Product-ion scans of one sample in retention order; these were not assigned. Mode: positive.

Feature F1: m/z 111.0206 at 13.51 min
88.005	0.40
89.002	0.16
97.010	0.83
98.000	0.07
100.013	0.19
101.018	0.10
104.099	0.12
106.016	1.00
107.013	0.09
108.975	0.08
109.026	0.14
111.020	0.14

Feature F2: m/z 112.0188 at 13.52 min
78.997	0.19
82.053	0.04
83.062	0.08
88.004	0.54
89.003	0.34
97.009	0.91
98.006	0.91
100.013	0.08
105.851	0.08
106.015	1.00
107.014	0.50
108.072	0.10
109.019	0.24
110.010	0.08
112.022	0.09

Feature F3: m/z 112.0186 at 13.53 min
88.000	0.10
89.005	0.24
95.913	0.05
97.010	1.00
98.008	0.61
101.010	0.05
104.873	0.04
106.014	0.53
107.011	0.34
108.040	0.06
109.019	0.31
110.016	0.13
110.075	0.06

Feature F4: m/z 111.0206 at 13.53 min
78.999	0.12
88.003	0.41
97.011	1.00
98.008	0.60
100.013	0.24
101.022	0.14
106.016	0.96
107.013	0.20
108.992	0.14
109.018	0.53
111.022	0.32

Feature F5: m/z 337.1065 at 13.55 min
85.070	0.06
211.091	0.06
269.989	0.05
276.885	0.04
296.134	0.06
315.908	0.06
337.105	1.00

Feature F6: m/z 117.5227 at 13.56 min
75.928	0.51
76.934	1.00

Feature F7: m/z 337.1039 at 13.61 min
112.053	0.06
132.997	0.04
167.846	0.06
175.994	0.06
190.901	0.15
207.092	0.04
208.917	0.09
238.921	0.08
312.845	0.06
333.086	0.06
335.127	0.06
337.107	1.00

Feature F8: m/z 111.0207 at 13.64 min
88.003	0.22
88.999	0.28
93.080	0.19
97.009	1.00
98.009	0.21
100.013	0.30
102.087	0.12
102.952	0.09
106.015	0.72
107.000	0.10
109.017	0.59

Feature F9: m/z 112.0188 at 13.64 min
86.059	0.03
87.988	0.08
88.003	0.30
89.002	0.26
93.957	0.06
97.010	1.00
98.008	0.53
99.013	0.06
100.012	0.14
101.010	0.09
104.954	0.04
106.014	0.61
107.013	0.23
108.013	0.11
109.019	0.21
110.017	0.21

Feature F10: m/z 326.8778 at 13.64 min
90.977	0.85
158.965	1.00
210.883	0.29
215.881	0.22
228.891	0.29
230.896	0.30
233.900	0.42
238.878	0.31
239.072	0.43
241.050	0.21
243.065	0.23
243.894	0.19
256.862	0.19
261.900	0.31
263.888	0.19
271.091	0.22
279.906	0.28
281.901	0.34
283.895	0.26
284.913	0.26
285.112	0.51
297.113	0.42

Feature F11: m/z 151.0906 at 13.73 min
110.068	1.00
121.071	0.56
123.053	0.53
133.038	0.40
142.969	0.69

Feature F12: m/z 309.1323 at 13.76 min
80.951	0.26
82.945	0.19
90.977	0.07
105.034	0.11
184.893	0.06
186.155	0.06
199.108	0.11
241.132	0.05
241.968	0.06
242.921	0.05
268.300	0.06
273.073	0.04
283.971	0.07
307.150	0.06
309.132	1.00

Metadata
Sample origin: Citrus sinensis
Instrument: maXis 4G
Study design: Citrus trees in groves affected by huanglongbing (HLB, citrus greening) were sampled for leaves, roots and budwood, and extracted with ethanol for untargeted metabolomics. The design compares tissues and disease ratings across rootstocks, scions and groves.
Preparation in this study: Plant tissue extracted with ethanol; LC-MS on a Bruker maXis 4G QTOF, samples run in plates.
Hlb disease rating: 1
Strain: Hamlin
Genotype: rootstock: Swingle
Material: Roots
Dataset: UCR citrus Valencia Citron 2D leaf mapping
